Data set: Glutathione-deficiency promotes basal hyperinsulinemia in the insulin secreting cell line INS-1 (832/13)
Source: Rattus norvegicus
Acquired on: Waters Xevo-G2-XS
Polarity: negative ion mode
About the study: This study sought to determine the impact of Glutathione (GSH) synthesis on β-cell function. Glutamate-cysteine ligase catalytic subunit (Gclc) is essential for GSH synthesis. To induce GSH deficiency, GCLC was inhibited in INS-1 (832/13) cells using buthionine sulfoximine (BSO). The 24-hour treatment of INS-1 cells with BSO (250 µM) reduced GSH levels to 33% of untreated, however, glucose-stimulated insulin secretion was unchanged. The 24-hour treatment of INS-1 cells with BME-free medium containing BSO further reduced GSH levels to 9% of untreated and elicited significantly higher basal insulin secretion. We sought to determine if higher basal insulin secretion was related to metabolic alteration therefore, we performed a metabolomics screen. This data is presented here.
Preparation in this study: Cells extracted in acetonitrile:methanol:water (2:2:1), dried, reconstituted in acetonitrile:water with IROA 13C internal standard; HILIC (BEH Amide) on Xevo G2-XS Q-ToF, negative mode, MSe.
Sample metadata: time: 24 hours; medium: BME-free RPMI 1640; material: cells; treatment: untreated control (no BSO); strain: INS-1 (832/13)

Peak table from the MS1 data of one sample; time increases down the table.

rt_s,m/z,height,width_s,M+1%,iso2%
262,650.871,5.2e4,3,13,9
262,716.823,4.5e4,4,14,49
262,966.729,4.1e4,6,17,77
262,451.308,4.0e4,3,-,-
262,1038.786,3.7e4,3,26,82
262,647.132,3.6e4,3,-,-
262,748.849,3.6e4,3,13,11
262,356.942,3.3e4,4,8,-
262,1024.772,3.3e4,3,23,81
262,549.133,3.1e4,3,-,-
262,814.800,2.9e4,4,19,61
262,846.828,2.4e4,3,17,15
262,1176.701,2.3e4,4,28,92
262,636.857,2.3e4,4,-,-
262,1122.749,2.2e4,3,25,84
262,1136.764,2.0e4,3,30,99
262,912.778,1.9e4,4,19,71
262,424.886,1.9e4,5,10,52
262,734.835,1.8e4,4,-,-
262,1162.688,1.7e4,5,29,92
262,832.812,1.5e4,4,-,-
262,1010.754,1.3e4,3,25,79
262,440.901,1.3e4,5,-,-
262,1082.716,1.3e4,4,25,33
262,226.936,1.2e4,7,-,-
262,916.761,1.1e4,4,20,77
262,930.788,1.1e4,3,-,-
262,538.878,1.1e4,4,-,-
262,1014.739,1.1e4,4,-,-
262,1108.736,1.1e4,3,25,90
262,970.727,1.0e4,6,-,-
262,1042.788,9.9e3,3,26,-
262,1180.701,9.6e3,2,34,35
262,342.925,9.4e3,4,-,-
262,702.808,9.3e3,5,-,-
262,1112.717,9.3e3,4,26,78
262,451.409,9.1e3,3,-,-
262,788.784,8.9e3,6,-,-
262,1172.732,8.9e3,4,33,90
262,1028.769,8.2e3,3,-,-
262,310.896,7.9e3,6,-,-
262,1140.767,7.5e3,3,-,-
262,800.783,7.5e3,5,-,-
262,408.874,7.3e3,6,-,-
262,1158.716,7.1e3,5,37,85
262,453.137,6.9e3,3,-,-
262,1126.742,6.8e3,3,-,-
262,898.763,6.1e3,5,-,-
262,633.116,5.8e3,3,-,-
262,157.217,5.1e4,5,-,-
262,454.917,4.5e4,4,8,5
262,552.895,3.1e4,4,13,8
262,255.254,1.0e4,3,-,-
262,720.810,9.4e3,5,-,-
262,1068.699,8.1e3,6,-,-
262,820.779,6.9e3,5,-,-
262,976.779,6.8e3,4,31,-
262,433.905,6.0e3,5,-,-
262,1065.713,5.8e3,6,-,-
263,328.900,1.2e4,8,-,-
263,833.876,1.1e4,3,29,77
263,434.946,7.9e3,8,-,-
263,524.855,6.5e3,6,-,-
263,931.862,7.3e3,3,-,-
263,1166.686,5.6e3,1,-,-
263,637.928,4.6e4,3,13,38
263,735.905,3.9e4,3,15,46
263,623.912,1.9e4,3,-,-
263,721.891,1.8e4,3,-,-
263,723.886,9.3e3,3,-,-
263,819.867,9.2e3,3,-,-
263,625.909,7.7e3,3,-,-
263,821.866,5.8e3,3,-,-
264,525.935,3.2e4,3,12,34
264,427.958,3.1e4,3,-,-
264,343.997,3.1e4,3,11,20
264,971.796,6.9e3,3,-,-
264,329.981,8.8e3,3,-,-
264,628.978,8.6e3,3,21,38
264,429.956,8.4e3,3,-,-
264,957.781,5.7e3,3,-,-
265,531.003,1.2e4,3,19,34
265,511.919,5.7e3,3,-,-
265,251.068,1.8e4,5,-,-
265,230.047,1.0e4,3,-,-
266,340.067,6.9e3,4,-,-
266,299.136,1.1e4,3,-,-
266,405.108,6.0e3,4,19,-
267,301.120,5.7e3,3,-,-
267,319.078,2.5e4,3,12,9
267,168.032,8.0e3,3,-,-
268,355.116,5.8e3,3,18,28
269,248.993,1.9e4,4,8,-
269,221.976,9.0e3,5,-,-
269,181.994,7.7e3,5,10,-
269,139.983,6.4e3,6,-,-
269,201.025,1.9e4,15,20,-
270,255.232,7.1e3,12,20,-
270,302.037,1.1e4,5,-,-
270,146.044,6.5e3,4,-,-
271,190.036,1.1e4,7,-,-
271,455.186,1.1e4,6,27,9
271,209.092,8.3e3,5,-,-
272,329.134,8.9e3,5,20,-
272,172.956,6.2e3,10,12,-
272,262.091,5.9e3,5,-,-
273,212.223,1.4e4,28,-,-
273,214.070,1.6e4,15,-,-
274,383.065,2.9e4,2,18,-
274,251.094,8.4e3,2,-,-
274,306.088,6.4e3,2,-,-
274,307.084,3.1e4,2,12,-
274,277.073,1.4e4,2,-,-
274,349.095,8.4e3,2,-,-
274,218.103,6.9e3,7,-,-
275,215.033,6.3e4,4,6,28
275,328.044,2.1e4,2,-,-
275,399.062,9.4e3,1,25,-
275,487.140,8.7e3,3,24,-
275,473.119,5.8e3,3,-,-
275,460.140,1.1e4,3,24,16
275,531.177,9.9e3,3,26,17
275,558.176,8.3e3,3,-,-
275,629.215,6.2e3,3,32,23
276,396.004,9.2e3,2,23,-
276,514.175,8.9e3,2,28,-
276,286.058,1.6e4,3,-,-
276,164.071,5.6e4,3,9,-
276,326.123,3.4e4,3,16,-
276,236.092,2.2e4,3,-,-
276,237.090,6.7e3,4,-,-
276,278.100,6.4e3,3,-,-
277,124.263,6.8e4,3,-,-
277,124.745,2.8e4,2,-,-
277,775.888,1.6e4,2,-,-
277,106.979,1.1e4,3,-,-
277,777.889,8.6e3,2,-,-
277,211.129,8.4e3,2,-,-
277,938.857,8.2e3,2,19,68
277,612.917,3.3e4,2,-,-
277,489.093,2.4e4,2,18,14
277,309.112,2.1e4,2,12,-
277,614.913,1.3e4,2,-,-
277,449.946,1.1e4,3,-,-
277,323.044,5.0e4,1,-,-
277,307.084,4.5e4,1,-,-
277,399.062,3.4e4,2,17,27
277,328.106,2.1e4,1,-,-
277,349.094,1.2e4,2,-,-
277,306.088,9.6e3,1,-,-
277,385.069,7.8e3,2,-,-
277,327.042,7.3e3,1,-,-
277,710.894,6.3e3,2,-,-
278,311.014,2.8e4,2,-,-
278,547.923,1.7e4,2,-,-
278,443.119,1.5e4,1,-,-
278,533.907,8.0e3,2,-,-
278,645.901,7.3e3,2,-,-
278,549.921,6.1e3,3,-,-
278,263.060,3.2e4,1,-,-
278,580.907,1.3e4,2,14,35
278,468.915,9.9e3,2,-,-
278,566.893,6.0e3,2,-,-
278,221.985,6.7e4,2,-,-
278,482.928,2.1e4,2,11,31
278,207.967,1.8e4,3,-,-
278,113.023,1.5e4,3,-,-
278,161.044,9.9e3,8,-,-
278,319.958,7.0e3,3,-,-
279,221.982,6.2e4,3,6,12
279,352.944,3.0e4,2,-,-
279,417.936,2.8e4,2,10,25
279,254.967,2.0e4,2,-,-
279,142.973,1.7e4,2,-,-
279,515.913,1.5e4,2,-,-
279,403.922,1.4e4,2,-,-
279,539.987,1.3e4,2,-,-
279,338.928,1.2e4,2,-,-
279,450.922,1.2e4,2,-,-
279,285.120,9.4e3,2,-,-
279,501.897,8.0e3,2,-,-
279,226.048,7.3e3,2,-,-
279,354.941,6.8e3,2,-,-
279,240.952,6.1e3,2,-,-
279,436.905,5.7e3,2,-,-
279,303.079,2.5e4,2,12,-
279,532.052,2.4e4,2,16,23
279,474.996,1.9e4,2,-,-
279,410.000,1.6e4,2,-,-
279,426.136,1.1e4,2,-,-
279,460.978,1.1e4,2,-,-
279,572.970,8.7e3,2,21,-
279,395.984,8.4e3,2,-,-
279,507.979,8.3e3,2,-,-
279,525.972,7.0e3,2,-,-
279,312.024,6.8e3,3,-,-
279,558.956,6.2e3,2,-,-
279,637.963,5.9e3,2,-,-
279,255.130,7.9e4,2,11,-
279,200.033,6.7e4,2,-,-
279,581.174,4.2e4,1,21,22
279,271.404,3.9e4,1,-,-
279,524.117,2.9e4,2,18,22
279,276.123,2.6e4,2,-,-
279,589.109,2.5e4,1,20,25
279,510.099,1.8e4,1,-,-
279,467.059,1.4e4,2,14,24
279,518.036,1.2e4,2,20,-
279,453.042,1.1e4,2,-,-
279,679.150,1.0e4,1,-,-
279,597.047,9.2e3,2,30,37
279,687.086,8.1e3,2,-,-
279,736.211,7.1e3,1,-,-
279,630.031,7.0e3,2,25,-
279,622.094,5.9e3,2,-,-
279,202.030,5.7e3,2,-,-
279,744.147,5.6e3,1,-,-
279,565.033,5.6e3,2,-,-
280,263.063,2.1e4,2,-,-
280,198.074,1.3e4,7,10,-
280,596.048,5.8e3,2,-,-
280,184.059,5.6e3,3,-,-
280,296.133,4.2e4,3,11,-
280,116.318,2.9e4,3,-,-
280,251.104,2.0e4,5,-,-
280,490.133,1.4e4,2,-,-
280,588.109,7.6e3,2,-,-
280,528.089,7.0e3,1,-,-
280,498.068,6.0e3,2,23,29
280,323.043,6.0e4,1,15,5
280,365.054,4.8e4,1,-,-
280,264.027,4.6e4,3,12,-
280,293.032,4.3e4,1,13,6
280,121.088,1.6e4,4,-,-
280,305.032,1.6e4,1,-,-
280,433.075,1.0e4,3,-,-
280,315.999,9.0e3,3,16,-
280,471.031,8.6e3,3,21,29
280,373.056,8.6e3,2,15,19
280,443.119,7.8e3,1,-,-
281,319.126,1.3e4,3,16,-
281,562.066,1.1e4,2,19,29
281,399.297,7.5e4,2,12,-
281,399.458,2.7e4,2,-,-
281,408.125,1.5e4,3,-,-
281,407.123,5.9e3,2,-,-
281,119.048,3.6e4,4,-,-
281,421.077,3.1e4,3,17,10
281,189.095,1.9e4,4,-,-
281,327.061,1.5e4,4,14,-
281,180.955,1.4e4,2,-,-
281,253.997,1.0e4,5,11,-
281,93.033,1.0e4,3,8,-
281,656.079,7.7e3,2,39,-
282,180.310,6.5e4,4,-,-
282,262.068,1.3e4,5,-,-
282,188.092,8.6e3,7,-,-
282,207.099,1.1e4,3,-,-
283,303.109,3.9e4,5,-,-
283,281.106,1.0e4,6,-,-
283,203.082,8.3e3,6,21,-
283,202.047,6.6e3,6,-,-
284,268.092,3.7e4,6,12,-
284,196.060,2.5e4,4,13,-
284,214.069,1.4e4,1,-,-
285,248.973,9.7e3,3,-,-
285,276.079,6.8e3,3,-,-
285,255.232,6.0e3,10,-,-
285,277.073,3.3e4,6,-,-
285,225.055,1.8e4,3,-,-
285,313.119,1.3e4,4,23,8
285,349.094,2.7e4,6,14,-
285,401.077,2.2e4,3,-,-
285,368.465,9.1e3,3,-,-
285,276.076,7.8e3,7,-,-
285,304.112,6.4e3,5,20,-
285,522.139,5.8e3,6,31,-
286,367.455,4.3e4,4,-,-
286,545.153,1.9e4,2,26,16
286,325.090,8.9e3,3,-,-
286,341.065,7.4e3,3,-,-
286,259.413,7.3e3,2,-,-
286,333.050,6.9e3,4,-,-
286,348.097,6.5e3,6,-,-
286,186.092,3.5e4,2,-,-
286,144.081,3.2e4,2,12,-
286,149.060,7.9e3,3,-,-
286,424.101,7.5e3,2,40,-
286,489.090,6.9e3,2,20,-
286,668.198,5.9e3,2,-,-
286,408.125,1.6e4,2,32,-
286,326.451,1.5e4,2,-,-
286,675.239,1.4e4,2,36,10
286,691.209,8.5e3,2,36,20
286,652.223,6.8e3,2,31,-
286,168.081,5.6e3,3,-,-
287,157.097,6.2e3,3,-,-
287,331.092,3.1e4,3,15,-
287,493.122,2.4e4,2,20,13
287,347.065,1.3e4,3,-,-
287,470.108,7.8e3,3,-,-
287,247.061,7.0e3,5,-,-
287,291.004,7.0e3,4,-,-
287,477.149,6.6e4,2,21,-
287,306.087,2.3e4,6,-,-
287,454.132,1.9e4,3,22,8
287,357.105,1.6e4,2,17,15
288,331.088,2.8e4,4,17,-
288,365.133,1.9e4,4,-,-
288,245.092,9.5e3,2,-,-
288,491.170,7.0e3,2,33,-
288,518.131,6.8e3,3,25,-
288,401.074,2.0e4,2,17,9
289,128.783,5.6e4,2,-,-
289,275.032,1.4e4,3,-,-
289,130.245,9.5e3,2,-,-
289,408.088,9.2e3,2,29,-
289,613.058,6.8e3,3,25,21
289,279.362,3.2e4,3,-,-
289,430.083,2.5e4,3,18,-
289,210.037,2.0e4,4,-,-
289,133.050,1.6e4,3,-,-
289,281.062,1.5e4,3,-,-
289,446.056,1.1e4,3,18,12
289,317.043,8.6e3,2,20,-
289,188.001,7.9e3,2,-,-
289,597.082,1.0e4,3,26,14
289,581.107,6.9e3,3,21,-
290,146.045,2.6e4,3,6,-
290,248.973,1.0e4,3,-,-
290,297.070,4.5e4,2,-,-
291,464.168,8.6e3,4,25,23
291,491.167,7.7e3,4,-,-
291,404.088,5.3e4,1,14,6
291,114.055,3.7e4,2,5,-
291,443.163,2.1e4,1,20,4
291,214.071,1.5e4,9,-,-
291,141.016,1.5e4,3,6,-
291,353.132,1.5e4,2,-,-
291,202.109,8.3e3,2,-,-
291,130.086,3.8e4,2,5,-
291,552.218,2.5e4,1,-,-
291,384.086,1.8e4,1,-,-
291,462.187,1.2e4,1,-,-
291,292.140,1.1e4,2,16,-
291,202.106,9.7e3,2,-,-
291,586.207,7.8e3,1,28,-
291,564.219,3.5e4,2,39,12
291,480.189,8.9e3,2,-,-
291,644.265,7.1e3,2,39,-
291,671.260,6.8e3,2,-,-
291,490.181,6.3e3,2,-,-
291,766.213,5.7e3,1,-,-
292,335.068,3.1e4,2,12,11
292,603.232,2.9e4,2,29,9
292,541.208,2.6e4,2,23,-
292,1033.308,2.3e4,5,41,32
292,735.259,1.4e4,4,-,-
292,527.157,1.3e4,2,-,-
292,1049.280,9.2e3,2,42,47
292,573.222,8.7e3,3,29,-
292,526.217,8.3e3,2,-,-
292,767.206,7.1e3,2,-,-
292,560.212,6.5e3,2,28,-
292,773.227,3.0e4,4,-,-
293,79.956,3.5e4,4,-,-
293,513.374,8.3e3,3,-,-
293,246.405,1.2e4,2,-,-
294,475.411,5.4e4,3,8,-
294,193.063,5.2e4,4,7,5
294,235.074,4.0e4,4,10,-
294,475.588,2.0e4,3,-,-
294,475.693,1.1e4,2,-,-
294,106.980,8.4e3,4,-,-
294,177.032,7.4e3,4,-,-
294,207.079,5.7e4,3,9,4
294,242.624,4.0e4,2,-,-
294,244.621,1.5e4,2,-,-
295,774.229,7.8e3,4,-,-
295,775.225,7.0e3,4,-,-
295,499.578,1.8e4,2,-,-
295,181.995,1.2e4,2,-,-
295,497.795,8.2e4,1,-,-
295,1017.658,7.0e4,1,-,-
295,502.758,3.4e4,2,-,-
295,302.036,3.0e4,1,10,8
295,499.953,2.6e4,2,-,-
296,259.073,8.7e4,2,-,-
296,552.220,2.4e4,1,21,-
296,519.152,2.3e4,1,-,-
296,562.116,1.7e4,1,-,-
296,779.235,1.6e4,1,-,-
296,1102.340,1.2e4,1,-,-
296,855.232,5.8e3,1,-,-
296,1181.342,6.4e4,1,-,-
296,401.300,6.2e4,2,-,-
296,295.048,2.3e4,1,-,-
296,341.075,1.8e4,2,-,-
296,683.159,1.4e4,1,-,-
296,376.153,1.3e4,1,-,-
